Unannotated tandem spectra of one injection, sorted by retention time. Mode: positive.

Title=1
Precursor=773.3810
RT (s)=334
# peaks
"104.0535","378"|"110.0719","378"|"113.1073","359"|"120.0807","744"|"129.1017","999"|"136.0743","394"|"149.0774","367"|"175.1162","449"|
"181.0959","432"|"187.1413","602"|"215.1385","372"|"226.1207","389"|"240.1333","391"|"260.1013","408"|"279.1628","410"|"329.1440","370"|
"480.2803","553"|"496.7526","391"
$$$$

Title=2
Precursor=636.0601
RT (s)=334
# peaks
"110.0723","547"|"120.0822","495"|"129.1030","754"|"130.0855","341"|"136.0755","999"|"143.1175","281"|"147.1138","400"|"173.0912","323"|
"173.1302","508"|"199.1087","477"|"200.1368","408"|"201.0872","279"|"226.1187","335"|"227.1018","422"|"228.1340","560"|"446.2562","402"|
"486.2911","279"|"487.2925","279"
$$$$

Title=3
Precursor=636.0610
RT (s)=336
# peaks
"110.0707","526"|"120.0797","853"|"129.1030","480"|"130.0863","288"|"136.0763","999"|"137.0792","396"|"159.0906","346"|"181.1011","280"|
"200.1387","638"|"201.0879","359"|"201.1223","436"|"227.1014","382"|"248.1571","330"|"252.1067","380"|"298.1526","348"|"446.2629","492"|
"509.2083","292"|"623.2978","259"
$$$$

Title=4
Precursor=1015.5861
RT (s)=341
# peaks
"319.2386","59"|"337.2492","151"|"338.2549","62"|"462.2638","999"|"463.2675","275"|"464.2724","165"|"480.2751","446"|"481.2777","104"|
"482.2817","46"|"498.2851","196"|"499.2909","95"|"516.2974","72"|"517.2973","57"|"520.2668","46"
$$$$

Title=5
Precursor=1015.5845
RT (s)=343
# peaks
"295.2373","39"|"319.2426","47"|"337.2499","176"|"338.2531","41"|"462.2655","999"|"463.2691","465"|"464.2685","127"|"465.2769","41"|
"480.2739","432"|"481.2758","173"|"482.2766","70"|"483.2850","44"|"498.2847","260"|"499.2906","107"|"500.2870","53"|"516.3002","160"|
"517.2975","73"|"1015.5916","40"
$$$$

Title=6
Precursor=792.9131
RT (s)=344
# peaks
"208.0622","74"|"227.1406","109"|"227.1786","78"|"337.2516","251"|"338.2543","81"|"462.2643","999"|"463.2681","273"|"464.2690","129"|
"480.2758","213"|"498.2852","77"|"500.2103","339"|"501.2149","117"|"502.2081","66"|"518.2222","129"|"520.2659","80"|"538.2764","141"|
"554.2436","139"|"560.2609","96"
$$$$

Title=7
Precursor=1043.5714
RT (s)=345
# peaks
"337.2516","218"|"338.2555","68"|"413.2644","93"|"462.2650","999"|"463.2659","337"|"464.2721","144"|"480.2744","454"|"481.2795","171"|
"482.2762","72"|"498.2870","292"|"499.2887","134"|"502.2513","102"|"516.2934","139"|"520.2682","216"|"538.2783","787"|"539.2812","252"|
"540.2769","117"|"1031.5874","100"
$$$$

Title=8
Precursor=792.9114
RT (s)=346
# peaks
"126.0223","81"|"319.2353","83"|"337.2505","426"|"338.2555","111"|"462.2644","999"|"463.2679","353"|"464.2635","116"|"480.2718","215"|
"481.2739","81"|"498.2851","84"|"500.2130","436"|"501.2097","227"|"502.2172","76"|"518.2169","119"|"520.2760","83"|"536.2357","81"|
"538.2787","182"|"554.2490","202"
$$$$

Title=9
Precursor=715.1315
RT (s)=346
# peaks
"102.0573","402"|"120.0791","510"|"129.1015","999"|"130.0879","463"|"169.0606","358"|"213.0820","398"|"242.1523","370"|"244.0871","351"|
"245.1285","320"|"259.0818","316"|"279.1889","356"|"298.1755","416"|"341.1465","370"|"462.2694","517"|"500.2097","351"|"554.2363","367"|
"557.3599","793"|"704.4280","524"
$$$$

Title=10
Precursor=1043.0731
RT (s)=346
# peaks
"319.2434","81"|"337.2504","244"|"413.2601","98"|"462.2641","999"|"463.2690","422"|"464.2688","135"|"480.2762","557"|"481.2775","140"|
"498.2865","396"|"499.2874","170"|"502.2584","121"|"516.2947","154"|"520.2688","177"|"538.2796","875"|"539.2854","353"|"540.2798","98"|
"1031.5822","158"|"1032.5864","74"
$$$$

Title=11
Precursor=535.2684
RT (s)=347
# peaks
"126.0216","213"|"148.0036","732"|"208.0629","154"|"319.2397","187"|"337.2505","486"|"338.2560","190"|"359.2319","144"|"395.2528","360"|
"413.2648","361"|"462.2643","999"|"463.2677","344"|"464.2670","135"|"484.2465","603"|"500.2112","370"|"501.2142","150"|"502.2565","426"|
"518.2213","328"|"520.2667","350"
$$$$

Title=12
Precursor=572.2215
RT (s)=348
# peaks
"129.1005","130"|"173.1348","142"|"337.2517","250"|"462.2656","248"|"514.1624","185"|"516.1859","879"|"517.1895","733"|"518.1776","210"|
"519.1972","163"|"534.1903","999"|"535.2013","264"|"536.2347","135"|"552.2042","558"|"552.2852","131"|"554.2458","780"|"554.7386","130"|
"555.2407","439"|"570.2156","504"
$$$$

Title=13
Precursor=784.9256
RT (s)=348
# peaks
"126.0227","105"|"337.2494","317"|"338.2581","95"|"395.2523","103"|"413.2606","197"|"462.2649","999"|"463.2688","307"|"464.2655","133"|
"480.2741","295"|"481.2784","118"|"484.2486","120"|"498.2827","158"|"502.2600","218"|"503.2587","135"|"520.2676","393"|"521.2717","117"|
"538.2797","773"|"539.2797","276"
$$$$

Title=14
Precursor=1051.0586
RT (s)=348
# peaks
"337.2513","200"|"413.2607","86"|"462.2639","939"|"463.2683","283"|"480.2754","313"|"481.2812","155"|"484.2433","95"|"498.2864","326"|
"499.2899","101"|"500.2128","165"|"501.2166","104"|"502.2564","167"|"516.2968","136"|"520.2661","243"|"521.2818","105"|"538.2778","999"|
"539.2809","355"|"1032.5775","78"
$$$$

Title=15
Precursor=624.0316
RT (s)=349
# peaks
"477.9890","39"|"540.0047","102"|"558.0162","33"|"622.0292","999"
$$$$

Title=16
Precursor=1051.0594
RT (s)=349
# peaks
"337.2487","269"|"413.2633","111"|"462.2635","864"|"463.2667","239"|"464.2720","114"|"480.2743","414"|"481.2815","97"|"498.2861","173"|
"499.2878","94"|"500.2121","117"|"502.2563","139"|"516.2965","117"|"520.2651","309"|"538.2787","999"|"539.2825","301"|"560.2548","171"|
"1031.5948","116"|"1033.5063","116"
$$$$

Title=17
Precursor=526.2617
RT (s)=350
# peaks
"126.0200","279"|"148.0026","321"|"208.0657","323"|"209.1302","315"|"337.2519","769"|"338.2564","277"|"395.2495","360"|"413.2628","446"|
"462.2671","999"|"463.2595","305"|"474.2470","688"|"474.7446","486"|"480.2716","340"|"484.2450","615"|"502.2588","450"|"503.2523","454"|
"520.2713","330"|"522.2419","277"
$$$$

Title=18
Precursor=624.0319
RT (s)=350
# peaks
"477.9866","52"|"540.0051","107"|"558.0142","38"|"622.0286","999"
$$$$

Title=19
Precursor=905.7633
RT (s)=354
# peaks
"120.0791","313"|"129.1016","256"|"136.0734","179"|"187.1045","160"|"200.1391","183"|"226.1529","188"|"228.1335","999"|"229.1339","199"|
"259.0836","173"|"299.1709","193"|"337.2503","189"|"366.1282","235"|"462.2637","659"|"484.2551","163"|"554.2401","273"|"754.3654","156"|
"756.4187","557"|"757.4349","174"
$$$$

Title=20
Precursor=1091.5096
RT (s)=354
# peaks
"260.1079","237"|"337.2489","647"|"462.2631","999"|"463.2695","417"|"464.2659","268"|"480.2743","521"|"498.2994","257"|"500.2473","259"|
"520.2625","361"|"538.2775","485"|"554.2233","235"|"554.2619","295"|"560.2660","435"|"918.4302","248"|"1035.4841","268"|"1087.5627","275"|
"1088.4919","370"|"1091.5156","764"
$$$$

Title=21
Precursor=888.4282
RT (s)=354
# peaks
"120.0762","229"|"129.1003","370"|"130.0648","168"|"143.1160","190"|"213.0916","157"|"227.1754","171"|"279.1125","161"|"332.0917","177"|
"337.2512","276"|"355.2552","158"|"373.1934","174"|"462.2654","999"|"463.2749","262"|"538.2856","161"|"554.2458","191"|"627.3196","167"|
"740.3438","162"|"888.4272","853"
$$$$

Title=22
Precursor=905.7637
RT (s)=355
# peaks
"101.0723","458"|"103.0524","310"|"120.0793","629"|"129.0673","323"|"129.1024","593"|"136.0774","319"|"183.1102","348"|"201.1209","400"|
"212.1438","317"|"227.1383","361"|"228.1327","999"|"244.0870","355"|"299.1689","487"|"337.2509","487"|"462.2672","864"|"463.2618","453"|
"554.2394","451"|"756.4250","519"
$$$$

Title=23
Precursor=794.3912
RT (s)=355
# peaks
"129.1016","347"|"136.0762","183"|"173.1277","752"|"186.1227","214"|"201.1224","243"|"227.1727","214"|"316.1490","358"|"337.2498","378"|
"395.2549","233"|"462.2655","999"|"463.2655","270"|"480.2778","346"|"500.2150","330"|"538.2773","242"|"554.2397","261"|"560.2582","188"|
"732.3583","195"|"767.8797","254"
$$$$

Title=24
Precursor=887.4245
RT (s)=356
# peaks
"120.0802","502"|"126.0212","240"|"129.1015","495"|"133.0988","231"|"136.0752","328"|"187.1076","258"|"201.1256","242"|"211.1417","246"|
"220.1478","266"|"243.1539","271"|"337.2526","649"|"462.2675","939"|"463.2725","482"|"480.2786","330"|"554.2525","304"|"563.2634","244"|
"758.3945","242"|"887.4224","999"
$$$$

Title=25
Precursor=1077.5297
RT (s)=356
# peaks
"127.0850","288"|"183.1464","278"|"187.1059","310"|"337.2521","329"|"462.2635","999"|"463.2664","392"|"464.2682","283"|"480.2731","423"|
"500.2141","280"|"520.2524","399"|"538.2839","767"|"554.2429","370"|"560.2544","910"|"561.2635","382"|"562.2611","336"|"957.4683","273"|
"1075.5015","285"|"1075.5463","419"
$$$$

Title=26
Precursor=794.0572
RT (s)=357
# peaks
"129.1008","254"|"143.1194","240"|"171.0761","235"|"173.1282","623"|"201.1227","300"|"209.1355","214"|"240.1339","249"|"316.1496","338"|
"337.2495","356"|"462.2621","999"|"463.2690","314"|"473.2787","254"|"480.2781","238"|"500.2173","258"|"518.2161","236"|"520.2690","273"|
"538.2755","372"|"554.2411","258"
$$$$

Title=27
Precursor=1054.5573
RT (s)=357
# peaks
"120.0779","208"|"129.1045","476"|"173.1275","166"|"201.1238","158"|"337.2497","294"|"395.2562","154"|"413.2613","214"|"462.2683","683"|
"463.2650","189"|"480.2770","183"|"484.2490","247"|"502.2571","238"|"520.2715","308"|"521.2632","151"|"538.2802","999"|"539.2809","392"|
"554.2440","209"|"560.2574","320"
$$$$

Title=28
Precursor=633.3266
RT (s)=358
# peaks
"110.0737","165"|"114.0872","194"|"120.0772","522"|"129.1020","366"|"159.1120","999"|"171.1480","187"|"185.1408","162"|"187.1080","276"|
"212.0986","195"|"217.0812","206"|"242.2009","171"|"244.1340","155"|"245.0786","528"|"286.1350","156"|"326.1359","217"|"504.2818","179"|
"554.2413","308"|"555.2516","257"
$$$$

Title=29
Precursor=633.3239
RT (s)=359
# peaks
"114.0930","293"|"120.0786","457"|"129.1018","398"|"159.1121","999"|"173.1292","244"|"177.1016","254"|"185.1614","252"|"187.0683","359"|
"201.1203","520"|"217.0829","337"|"229.1074","325"|"245.0739","572"|"334.1381","239"|"431.1792","281"|"448.2023","286"|"549.1801","313"|
"552.2812","239"|"554.2413","464"
$$$$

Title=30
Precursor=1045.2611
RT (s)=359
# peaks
"120.0797","451"|"159.1147","204"|"213.1624","251"|"231.1023","236"|"244.0899","249"|"246.1073","215"|"337.2513","225"|"357.1314","310"|
"425.2138","210"|"441.2019","206"|"460.2277","225"|"462.2651","999"|"480.2795","486"|"498.2853","251"|"499.2991","211"|"514.2866","243"|
"554.2458","614"|"560.2676","363"
$$$$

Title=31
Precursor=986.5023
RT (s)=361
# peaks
"101.0723","304"|"104.0500","378"|"120.0773","298"|"129.1020","999"|"201.0815","304"|"205.0954","336"|"212.1007","328"|"241.0779","304"|
"288.0930","349"|"331.1718","362"|"337.2500","328"|"407.1659","336"|"462.2664","789"|"501.1744","546"|"572.2192","943"|"643.2508","695"|
"812.7149","336"|"855.4076","397"
$$$$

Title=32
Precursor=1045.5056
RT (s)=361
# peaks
"120.0797","573"|"129.1024","999"|"136.0748","585"|"155.0802","354"|"246.1052","365"|"331.1685","388"|"337.2475","378"|"360.1418","311"|
"363.2216","319"|"462.2618","955"|"470.2148","344"|"480.2783","488"|"498.2397","339"|"500.2204","375"|"538.2787","424"|"554.2433","721"|
"561.2797","308"|"949.3414","311"
$$$$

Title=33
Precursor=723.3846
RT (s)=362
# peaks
"110.0716","224"|"120.0802","472"|"129.1024","911"|"169.0600","483"|"169.0965","461"|"185.1268","218"|"187.0703","717"|"226.1180","230"|
"229.1232","223"|"240.1341","280"|"282.1835","312"|"300.1516","352"|"375.2134","287"|"375.2261","303"|"573.3112","708"|"573.8115","999"|
"574.3146","460"|"641.2967","224"
$$$$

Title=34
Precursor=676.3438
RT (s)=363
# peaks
"110.0695","440"|"120.0799","618"|"141.0964","278"|"159.1136","805"|"187.1070","999"|"203.1191","262"|"227.0999","305"|"231.1175","300"|
"240.1307","300"|"281.1969","257"|"286.1354","284"|"314.2161","260"|"324.1278","262"|"369.1321","313"|"462.2701","286"|"463.2633","366"|
"554.2598","315"|"555.2408","411"
$$$$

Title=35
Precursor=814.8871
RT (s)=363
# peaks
"103.0525","208"|"120.0813","437"|"126.0203","218"|"129.1007","534"|"136.0748","266"|"173.1284","999"|"174.1279","222"|"187.1449","248"|
"197.1258","215"|"201.1204","442"|"212.1003","224"|"219.0791","225"|"228.1703","191"|"229.1179","193"|"316.1488","311"|"337.2530","226"|
"462.2660","339"|"554.2407","309"
$$$$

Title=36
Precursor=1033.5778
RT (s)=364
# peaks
"126.0196","73"|"129.1016","60"|"136.0745","55"|"141.1043","53"|"337.2531","161"|"338.2574","89"|"462.2642","999"|"463.2673","273"|
"480.2773","539"|"481.2772","89"|"482.2798","82"|"498.2874","162"|"500.2990","76"|"516.2978","183"|"520.2672","64"|"538.2789","67"|
"542.2225","90"|"865.4637","56"
$$$$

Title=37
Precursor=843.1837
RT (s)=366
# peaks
"110.0723","409"|"120.0820","598"|"129.1018","999"|"136.0762","888"|"143.1193","302"|"155.0793","295"|"173.1255","503"|"186.1189","327"|
"187.1434","368"|"199.1056","409"|"216.0965","689"|"295.1405","460"|"330.1676","336"|"462.2628","868"|"495.2599","317"|"498.2820","331"|
"554.2393","348"|"560.3033","305"
$$$$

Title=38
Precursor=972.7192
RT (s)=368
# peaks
"120.0801","999"|"129.1033","682"|"136.0773","705"|"147.0770","282"|"159.0754","380"|"223.1051","291"|"230.0794","286"|"234.1093","466"|
"258.1081","265"|"259.0930","376"|"329.1469","326"|"337.2505","263"|"343.1584","337"|"449.7631","314"|"462.2654","273"|"475.2829","345"|
"603.3779","323"|"972.7253","834"
$$$$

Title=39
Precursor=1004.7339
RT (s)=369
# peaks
"120.0801","999"|"129.1023","805"|"136.0771","552"|"155.0822","450"|"172.1073","514"|"200.1012","682"|"234.1082","629"|"276.1692","429"|
"287.1318","455"|"347.1964","481"|"356.1570","422"|"462.2657","624"|"475.2856","662"|"604.3910","544"|"801.3518","419"|"999.9792","419"|
"1000.4883","424"|"1000.7213","570"
$$$$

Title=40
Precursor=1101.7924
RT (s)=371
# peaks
"120.0817","416"|"129.1022","348"|"136.0771","278"|"216.1004","185"|"329.1451","249"|"462.2656","273"|"463.2726","223"|"665.8434","191"|
"818.3701","187"|"897.4981","188"|"968.2500","213"|"968.5598","207"|"972.2182","562"|"972.4762","683"|"972.7314","999"|"972.9760","589"|
"973.2252","345"|"973.4958","229"
$$$$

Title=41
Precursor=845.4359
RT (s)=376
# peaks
"110.0696","424"|"120.0810","732"|"129.1022","999"|"171.1141","671"|"181.0950","366"|"183.1474","490"|"191.0832","387"|"201.1223","345"|
"211.1444","307"|"213.1547","289"|"215.1373","471"|"219.0787","324"|"249.0995","335"|"337.2517","575"|"447.2607","302"|"463.2634","408"|
"728.3708","295"|"778.0629","352"
$$$$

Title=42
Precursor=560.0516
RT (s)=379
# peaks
"129.1013","801"|"136.0765","999"|"138.0928","311"|"175.1165","487"|"183.1109","396"|"184.0944","389"|"187.1066","320"|"215.1439","327"|
"260.1397","317"|"287.1294","323"|"337.2516","430"|"405.2035","345"|"506.2352","408"|"518.3005","524"|"522.2233","402"|"524.2378","361"|
"554.2346","615"|"558.2367","509"
$$$$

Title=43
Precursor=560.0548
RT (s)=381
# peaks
"129.1017","643"|"136.0754","899"|"137.0765","323"|"175.1174","587"|"201.1252","999"|"229.1179","523"|"231.0982","541"|"252.1062","347"|
"260.1434","502"|"269.1237","405"|"337.2450","326"|"383.1620","341"|"405.2083","353"|"506.2259","526"|"518.2871","505"|"520.2617","356"|
"554.2575","394"|"558.2422","479"
$$$$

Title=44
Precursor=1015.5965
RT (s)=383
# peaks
"129.1026","155"|"136.0754","164"|"173.0915","110"|"204.0837","115"|"288.1217","172"|"337.2485","352"|"342.1787","114"|"358.1592","130"|
"462.2629","999"|"463.2677","446"|"464.2751","322"|"480.2787","426"|"481.2731","196"|"498.2855","253"|"499.2923","166"|"516.3019","158"|
"554.2429","156"|"555.2448","118"
$$$$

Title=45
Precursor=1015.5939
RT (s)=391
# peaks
"120.0814","173"|"129.1022","322"|"136.0743","155"|"201.1196","160"|"213.0844","177"|"215.1418","151"|"244.0906","160"|"247.1037","138"|
"337.2565","153"|"462.2685","847"|"463.2657","403"|"464.2799","999"|"465.2822","253"|"480.2758","485"|"481.2766","212"|"482.2850","270"|
"498.2849","362"|"500.2961","146"
$$$$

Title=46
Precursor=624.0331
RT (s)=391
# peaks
"475.9923","36"|"477.9872","57"|"540.0038","114"|"558.0131","52"|"622.0281","999"
$$$$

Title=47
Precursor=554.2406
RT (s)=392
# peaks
"126.0225","76"|"231.1031","68"|"291.1970","69"|"375.1786","66"|"429.2133","103"|"457.3211","75"|"475.3381","101"|"500.2048","129"|
"502.2322","69"|"518.1964","173"|"519.1936","159"|"520.1964","99"|"521.2825","68"|"536.2307","172"|"538.2499","226"|"539.2481","129"|
"540.1894","76"|"554.2438","999"
$$$$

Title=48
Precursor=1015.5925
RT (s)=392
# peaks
"120.0796","127"|"129.0997","138"|"136.0775","147"|"155.0785","105"|"173.1256","118"|"226.1144","104"|"337.2469","208"|"462.2641","976"|
"463.2718","219"|"464.2805","999"|"465.2847","407"|"466.2847","118"|"480.2759","383"|"481.2778","112"|"482.2890","305"|"483.2973","128"|
"498.2840","339"|"500.2999","216"
$$$$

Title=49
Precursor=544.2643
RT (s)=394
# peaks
"203.0757","103"|"229.1406","87"|"321.2537","107"|"339.2636","121"|"464.2726","109"|"488.2234","146"|"499.3279","95"|"506.2256","95"|
"508.2337","155"|"509.2487","123"|"517.2117","121"|"518.1949","129"|"526.2586","255"|"527.2507","210"|"528.2530","88"|"538.2492","352"|
"542.2417","104"|"544.2664","999"
$$$$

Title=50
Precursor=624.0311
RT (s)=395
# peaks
"477.9872","45"|"540.0045","105"|"558.0163","45"|"622.0286","999"
$$$$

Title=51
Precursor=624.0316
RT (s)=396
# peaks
"475.9922","31"|"477.9893","56"|"540.0043","128"|"558.0157","35"|"622.0287","999"
$$$$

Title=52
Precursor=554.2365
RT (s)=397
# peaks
"129.0996","139"|"132.0857","134"|"249.1882","132"|"272.9622","156"|"298.1869","139"|"425.0104","147"|"439.3292","168"|"446.2391","134"|
"475.3417","168"|"492.7501","156"|"511.3051","170"|"516.1894","192"|"517.2208","134"|"518.1920","391"|"519.2094","262"|"536.2371","219"|
"538.2426","999"|"548.1724","161"
$$$$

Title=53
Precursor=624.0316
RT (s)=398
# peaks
"455.9854","35"|"477.9883","47"|"540.0057","116"|"558.0152","48"|"622.0285","999"
$$$$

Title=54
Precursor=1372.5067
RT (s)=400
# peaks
"110.0713","222"|"120.0797","529"|"126.0206","431"|"129.1017","641"|"339.2676","292"|"462.2583","276"|"464.2787","999"|"465.2882","350"|
"504.2680","460"|"523.2952","267"|"661.5954","242"|"666.1129","222"|"887.4484","257"|"1195.9386","244"|"1300.7502","242"|"1310.3214","294"|
"1350.7224","230"|"1352.6796","261"
$$$$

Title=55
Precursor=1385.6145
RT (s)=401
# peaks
"120.0804","948"|"121.0851","270"|"129.1002","348"|"169.0972","298"|"204.0875","309"|"226.1497","367"|"337.2499","307"|"366.1287","263"|
"462.2694","628"|"464.2807","999"|"465.2841","295"|"520.2562","277"|"658.8495","332"|"659.0946","270"|"1341.7078","277"|"1358.5928","265"|
"1361.3890","305"|"1365.9568","311"
$$$$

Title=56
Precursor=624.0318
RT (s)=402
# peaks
"477.9888","54"|"540.0053","136"|"558.0168","48"|"622.0283","999"
$$$$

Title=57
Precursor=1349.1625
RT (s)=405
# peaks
"110.0715","310"|"120.0801","753"|"129.1021","590"|"136.0749","343"|"141.0990","341"|"211.1452","376"|"226.1523","440"|"284.1258","346"|
"286.1426","320"|"302.1510","308"|"337.2510","402"|"462.2632","537"|"464.2822","999"|"523.8661","394"|"665.8322","302"|"888.4584","359"|
"1327.2902","300"|"1328.9946","328"
$$$$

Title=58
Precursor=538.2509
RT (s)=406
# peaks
"148.0020","215"|"224.1581","91"|"312.1025","87"|"322.0891","83"|"359.2462","123"|"396.2481","100"|"398.1241","80"|"413.2711","84"|
"430.0100","95"|"441.2000","88"|"484.2487","150"|"495.3004","132"|"496.3059","104"|"502.2307","240"|"503.2397","107"|"520.2383","174"|
"521.2420","131"|"538.2502","999"
$$$$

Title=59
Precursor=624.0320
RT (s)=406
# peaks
"477.9874","42"|"540.0049","102"|"558.0150","35"|"622.0280","999"
$$$$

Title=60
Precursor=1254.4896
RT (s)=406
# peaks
"120.0806","818"|"129.1023","999"|"136.0753","204"|"185.0883","257"|"234.1085","220"|"240.1344","335"|"261.1202","200"|"276.1700","285"|
"298.1651","202"|"313.1491","213"|"371.1857","215"|"430.2126","327"|"440.2132","369"|"458.2215","369"|"463.2227","206"|"464.2790","200"|
"961.9880","230"|"1076.5674","210"
$$$$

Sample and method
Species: Mus musculus
Instrument: maXis
Preparation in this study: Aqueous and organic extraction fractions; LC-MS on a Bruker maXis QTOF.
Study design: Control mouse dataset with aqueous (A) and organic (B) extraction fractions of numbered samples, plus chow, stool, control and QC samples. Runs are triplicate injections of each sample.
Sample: extract: aqueous
Project: Mouse dataset
